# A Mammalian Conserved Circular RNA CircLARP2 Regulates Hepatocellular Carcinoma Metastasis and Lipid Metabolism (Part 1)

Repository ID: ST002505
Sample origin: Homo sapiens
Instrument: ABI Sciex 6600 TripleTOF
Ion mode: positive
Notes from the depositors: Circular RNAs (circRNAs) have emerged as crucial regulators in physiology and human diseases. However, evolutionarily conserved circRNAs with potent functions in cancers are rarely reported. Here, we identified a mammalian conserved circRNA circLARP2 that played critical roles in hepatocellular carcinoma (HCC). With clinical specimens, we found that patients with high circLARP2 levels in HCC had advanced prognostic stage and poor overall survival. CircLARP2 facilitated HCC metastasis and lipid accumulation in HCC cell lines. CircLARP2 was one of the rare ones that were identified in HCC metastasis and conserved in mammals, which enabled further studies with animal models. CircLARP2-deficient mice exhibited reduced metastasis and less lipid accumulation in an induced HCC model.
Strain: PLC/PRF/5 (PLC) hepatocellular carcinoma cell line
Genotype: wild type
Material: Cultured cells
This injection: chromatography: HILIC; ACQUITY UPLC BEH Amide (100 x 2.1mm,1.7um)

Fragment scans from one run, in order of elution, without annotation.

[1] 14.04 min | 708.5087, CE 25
|peak_mz|norm. int.|
|:---|:---|
|184.0728|0.254|
|185.0763|0.041|
|264.2690|0.151|
|265.2713|0.092|
|411.3444|0.062|
|439.2037|0.077|
|495.2647|0.700|
|551.3267|0.907|
|607.2772|0.051|
|607.3900|1.000|
|631.6178|0.056|
|663.4522|0.740|
|708.5148|0.050|

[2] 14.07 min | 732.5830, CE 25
|peak_mz|norm. int.|
|:---|:---|
|184.0729|1.000|
|430.3347|0.484|
|448.3452|0.401|
|471.3613|0.044|
|490.3935|0.042|
|732.5764|0.140|

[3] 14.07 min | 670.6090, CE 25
|peak_mz|norm. int.|
|:---|:---|
|670.6086|1.000|

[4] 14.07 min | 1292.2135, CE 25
|peak_mz|norm. int.|
|:---|:---|
|644.5936|0.546|
|670.6089|1.000|

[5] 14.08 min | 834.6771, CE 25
|peak_mz|norm. int.|
|:---|:---|
|184.0728|0.007|
|834.6761|1.000|

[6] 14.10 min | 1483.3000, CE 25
|peak_mz|norm. int.|
|:---|:---|
|834.6774|0.872|
|835.6805|1.000|
|860.6944|0.047|
|861.6943|0.054|

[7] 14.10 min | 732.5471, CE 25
|peak_mz|norm. int.|
|:---|:---|
|184.0728|1.000|
|430.3345|0.357|
|448.3452|0.320|
|732.5555|0.125|

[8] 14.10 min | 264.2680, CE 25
|peak_mz|norm. int.|
|:---|:---|
|82.0654|0.013|
|264.2678|1.000|

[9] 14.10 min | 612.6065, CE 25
|peak_mz|norm. int.|
|:---|:---|
|264.2678|1.000|
|612.6060|0.134|

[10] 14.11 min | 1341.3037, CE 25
|peak_mz|norm. int.|
|:---|:---|
|213.9080|0.032|
|252.2677|0.069|
|264.2680|1.000|
|282.2786|0.137|
|600.6035|0.032|
|612.6052|0.155|
|630.6169|0.847|
|1059.9049|0.034|
|1323.1743|0.033|

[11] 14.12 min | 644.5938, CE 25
|peak_mz|norm. int.|
|:---|:---|
|644.5930|1.000|

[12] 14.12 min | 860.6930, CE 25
|peak_mz|norm. int.|
|:---|:---|
|184.0728|0.028|
|860.6919|1.000|

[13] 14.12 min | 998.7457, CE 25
|peak_mz|norm. int.|
|:---|:---|
|184.0728|0.007|
|836.6890|0.006|
|998.7441|1.000|

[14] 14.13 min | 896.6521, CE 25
|peak_mz|norm. int.|
|:---|:---|
|86.0967|0.033|
|184.0728|1.000|
|207.9978|0.048|
|432.3503|0.034|
|450.3607|0.065|
|492.3712|0.526|

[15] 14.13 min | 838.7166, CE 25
|peak_mz|norm. int.|
|:---|:---|
|86.0967|0.187|
|146.9815|0.150|
|184.0729|0.144|
|252.2683|0.084|
|264.2679|1.000|
|282.2781|0.108|
|292.2991|0.596|
|310.3101|0.067|
|640.6388|0.144|
|654.6157|0.123|
|655.6177|0.993|
|658.6478|0.284|
|779.6089|0.955|
|820.7000|0.192|

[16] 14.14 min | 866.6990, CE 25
|peak_mz|norm. int.|
|:---|:---|
|86.0967|0.070|
|146.9815|0.072|
|184.0728|1.000|
|683.6426|0.062|
|807.6257|0.085|
|866.7100|0.244|

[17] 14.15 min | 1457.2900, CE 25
|peak_mz|norm. int.|
|:---|:---|
|834.6768|0.835|
|835.6797|1.000|

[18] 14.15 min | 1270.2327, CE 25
|peak_mz|norm. int.|
|:---|:---|
|236.2367|0.046|
|252.2679|0.081|
|264.2679|1.000|
|282.2785|0.139|
|586.5894|0.038|
|604.6016|0.219|
|612.6078|0.055|
|630.6168|0.239|
|645.5971|0.088|
|646.5999|0.135|
|647.6034|0.087|

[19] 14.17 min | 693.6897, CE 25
|peak_mz|norm. int.|
|:---|:---|
|184.0727|0.136|
|252.2679|0.077|
|262.2532|0.032|
|264.2680|1.000|
|265.2716|0.129|
|282.2782|0.146|
|612.6062|0.051|
|613.6104|0.034|
|630.6168|0.307|
|631.6205|0.133|

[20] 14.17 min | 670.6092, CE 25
|peak_mz|norm. int.|
|:---|:---|
|670.6089|1.000|

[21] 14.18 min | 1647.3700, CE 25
|peak_mz|norm. int.|
|:---|:---|
|834.6769|0.986|
|835.6798|1.000|

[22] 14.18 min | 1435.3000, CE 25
|peak_mz|norm. int.|
|:---|:---|
|252.2672|0.087|
|264.2680|1.000|
|265.2712|0.292|
|282.2774|0.077|
|614.6219|0.092|
|615.6258|0.078|
|632.6327|0.209|
|633.6353|0.176|
|794.6846|0.176|
|795.6871|0.248|

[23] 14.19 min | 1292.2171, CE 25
|peak_mz|norm. int.|
|:---|:---|
|644.5936|0.583|
|670.6092|1.000|

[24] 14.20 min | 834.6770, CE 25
|peak_mz|norm. int.|
|:---|:---|
|834.6763|1.000|

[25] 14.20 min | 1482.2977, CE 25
|peak_mz|norm. int.|
|:---|:---|
|834.6768|1.000|

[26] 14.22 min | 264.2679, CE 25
|peak_mz|norm. int.|
|:---|:---|
|82.0655|0.016|
|264.2679|1.000|

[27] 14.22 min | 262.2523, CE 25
|peak_mz|norm. int.|
|:---|:---|
|82.0655|0.015|
|262.2522|1.000|

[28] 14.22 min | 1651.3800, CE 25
|peak_mz|norm. int.|
|:---|:---|
|86.0967|0.125|
|146.9814|0.116|
|654.6169|0.040|
|655.6185|0.059|
|656.6296|0.482|
|778.6049|0.057|
|779.6066|0.087|
|780.6214|0.800|
|834.6771|0.042|
|835.6815|0.128|
|836.6829|0.233|
|837.6849|0.271|
|838.6870|0.204|
|839.6948|1.000|

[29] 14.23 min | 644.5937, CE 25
|peak_mz|norm. int.|
|:---|:---|
|644.5931|1.000|

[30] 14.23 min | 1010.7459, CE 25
|peak_mz|norm. int.|
|:---|:---|
|848.6920|0.008|
|1010.7437|1.000|

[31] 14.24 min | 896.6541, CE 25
|peak_mz|norm. int.|
|:---|:---|
|86.0967|0.037|
|184.0728|1.000|
|207.9976|0.045|
|432.3503|0.059|
|450.3607|0.103|
|492.3711|0.777|
|552.4307|0.034|

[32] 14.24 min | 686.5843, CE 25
|peak_mz|norm. int.|
|:---|:---|
|91.0575|0.040|
|225.0410|0.046|
|239.0932|0.067|
|355.0677|0.063|
|356.0686|0.042|
|357.0654|0.052|
|359.0269|0.091|
|360.0268|0.075|
|361.0249|0.141|
|430.0869|0.041|
|431.0866|0.130|
|645.5970|0.126|
|668.6481|0.100|
|686.5801|1.000|

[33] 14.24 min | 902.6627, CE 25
|peak_mz|norm. int.|
|:---|:---|
|86.0967|0.056|
|146.9814|0.068|
|165.0005|0.117|
|184.0728|0.107|
|556.3411|0.039|
|557.3450|0.050|
|603.5355|0.037|
|719.6302|0.043|
|834.6772|1.000|
|843.6190|0.154|
|856.6497|0.118|
|902.6741|0.427|

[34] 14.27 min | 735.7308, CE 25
|peak_mz|norm. int.|
|:---|:---|
|88.1124|1.000|
|184.0729|0.521|
|185.0765|0.087|
|262.2531|0.052|

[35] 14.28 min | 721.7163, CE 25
|peak_mz|norm. int.|
|:---|:---|
|146.9810|0.040|
|184.0730|1.000|
|185.0763|0.166|
|250.2522|0.036|
|262.2523|0.464|
|264.2684|0.034|
|280.2623|0.073|
|301.8075|0.039|
|597.4849|0.052|
|612.6089|0.031|
|630.6152|0.230|

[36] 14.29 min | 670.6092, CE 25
|peak_mz|norm. int.|
|:---|:---|
|670.6091|1.000|

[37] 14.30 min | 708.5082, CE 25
|peak_mz|norm. int.|
|:---|:---|
|95.0856|0.046|
|184.0730|0.152|
|185.0764|0.034|
|262.2516|0.039|
|263.2567|0.045|
|409.3278|0.035|
|411.3470|0.165|
|439.2039|0.043|
|491.4081|0.071|
|495.2648|0.694|
|519.4405|0.082|
|551.3271|1.000|
|607.3901|0.927|
|663.4517|0.616|

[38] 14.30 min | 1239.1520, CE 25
|peak_mz|norm. int.|
|:---|:---|
|104.1069|0.039|
|670.6093|1.000|

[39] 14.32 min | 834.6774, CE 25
|peak_mz|norm. int.|
|:---|:---|
|184.0729|0.010|
|834.6768|1.000|

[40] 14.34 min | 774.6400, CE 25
|peak_mz|norm. int.|
|:---|:---|
|184.0728|1.000|
|633.6191|0.031|

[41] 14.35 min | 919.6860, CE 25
|peak_mz|norm. int.|
|:---|:---|
|86.0968|0.205|
|146.9814|0.224|
|180.9782|0.035|
|184.0733|0.121|
|274.0300|0.035|
|292.0399|0.069|
|638.6217|0.036|
|668.6303|0.736|
|736.6270|0.125|
|792.6199|1.000|
|832.5865|0.118|
|851.6925|0.955|
|860.6169|0.098|
|919.6723|0.341|

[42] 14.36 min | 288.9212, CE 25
|peak_mz|norm. int.|
|:---|:---|
|90.9769|1.000|
|220.9340|0.587|

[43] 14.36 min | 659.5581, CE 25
|peak_mz|norm. int.|
|:---|:---|
|81.0702|0.006|
|83.0857|0.007|
|89.0597|0.007|
|95.0856|0.007|
|109.1008|0.008|
|262.2513|0.015|
|263.2542|0.014|
|264.2663|0.010|
|265.2715|0.006|
|290.2821|0.011|
|291.1917|0.016|
|291.2854|0.008|
|641.6379|0.009|
|659.5521|1.000|

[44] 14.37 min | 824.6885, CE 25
|peak_mz|norm. int.|
|:---|:---|
|86.0967|0.072|
|146.9814|0.099|
|164.0079|0.054|
|184.0728|1.000|
|264.2677|0.055|
|641.6007|0.045|
|683.5940|0.042|
|765.5808|0.159|

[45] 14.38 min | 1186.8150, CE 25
|peak_mz|norm. int.|
|:---|:---|
|1024.7610|0.103|
|1186.8132|1.000|

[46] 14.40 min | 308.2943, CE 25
|peak_mz|norm. int.|
|:---|:---|
|90.9769|0.021|
|290.2108|0.005|
|291.1938|0.006|
|308.2939|1.000|

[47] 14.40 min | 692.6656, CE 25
|peak_mz|norm. int.|
|:---|:---|
|95.0855|0.031|
|184.0729|0.631|
|250.2533|0.080|
|262.2523|1.000|
|264.2682|0.160|
|280.2626|0.206|
|299.2720|0.034|
|341.3040|0.076|
|391.3219|0.048|
|577.5170|0.081|
|600.6052|0.044|
|612.6065|0.119|
|630.6166|0.434|
|674.6385|0.038|

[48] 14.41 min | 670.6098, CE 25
|peak_mz|norm. int.|
|:---|:---|
|670.6089|1.000|

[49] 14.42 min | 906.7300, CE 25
|peak_mz|norm. int.|
|:---|:---|
|86.0968|0.068|
|146.9814|0.077|
|167.0547|0.039|
|184.0728|1.000|
|225.0424|0.037|
|239.0944|0.091|
|299.0609|0.081|
|355.0690|0.137|
|359.0277|0.121|
|429.0875|0.090|
|723.6248|0.084|
|779.6104|0.049|
|838.6829|0.041|
|847.6154|0.061|

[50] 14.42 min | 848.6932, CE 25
|peak_mz|norm. int.|
|:---|:---|
|184.0729|0.030|
|848.6915|1.000|

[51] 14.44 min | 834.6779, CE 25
|peak_mz|norm. int.|
|:---|:---|
|184.0730|0.029|
|747.4915|0.010|
|834.6768|1.000|

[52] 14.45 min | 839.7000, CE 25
|peak_mz|norm. int.|
|:---|:---|
|86.0968|0.169|
|146.9815|0.221|
|184.0730|0.057|
|634.6484|0.047|
|655.6180|0.055|
|656.6285|0.832|
|779.6099|0.036|
|780.6204|1.000|
|839.6962|0.869|

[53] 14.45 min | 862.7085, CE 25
|peak_mz|norm. int.|
|:---|:---|
|146.9815|0.006|
|184.0730|0.041|
|415.3197|0.009|
|775.5205|0.006|
|803.5765|0.006|
|862.7079|1.000|

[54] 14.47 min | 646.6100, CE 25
|peak_mz|norm. int.|
|:---|:---|
|252.2678|0.033|
|264.2679|0.298|
|278.2832|0.030|
|282.2785|0.048|
|628.6397|0.017|
|646.6088|1.000|

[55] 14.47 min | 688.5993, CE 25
|peak_mz|norm. int.|
|:---|:---|
|81.0703|0.682|
|83.0861|0.587|
|85.1014|0.643|
|95.0864|0.613|
|97.1020|0.396|
|109.1015|0.628|
|133.0860|0.796|
|184.0728|0.578|
|191.1040|0.362|
|252.7997|0.367|
|303.0188|0.370|
|366.4543|0.360|
|502.1430|0.363|
|647.6201|1.000|

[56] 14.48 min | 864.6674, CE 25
|peak_mz|norm. int.|
|:---|:---|
|86.0966|0.012|
|120.9660|0.007|
|146.9814|0.023|
|164.0083|0.012|
|184.0729|0.025|
|681.6363|0.020|
|723.6240|0.009|
|805.6115|0.033|
|864.6711|1.000|

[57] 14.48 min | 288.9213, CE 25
|peak_mz|norm. int.|
|:---|:---|
|90.9769|1.000|
|220.9340|0.595|

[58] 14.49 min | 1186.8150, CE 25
|peak_mz|norm. int.|
|:---|:---|
|1024.7605|0.097|
|1186.8135|1.000|

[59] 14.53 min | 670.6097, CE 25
|peak_mz|norm. int.|
|:---|:---|
|652.6535|0.006|
|670.6090|1.000|

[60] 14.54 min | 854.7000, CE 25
|peak_mz|norm. int.|
|:---|:---|
|86.0967|0.075|
|146.9814|0.073|
|184.0728|1.000|
|649.6405|0.032|
|671.6393|0.060|
|713.6431|0.060|
|795.6176|0.209|
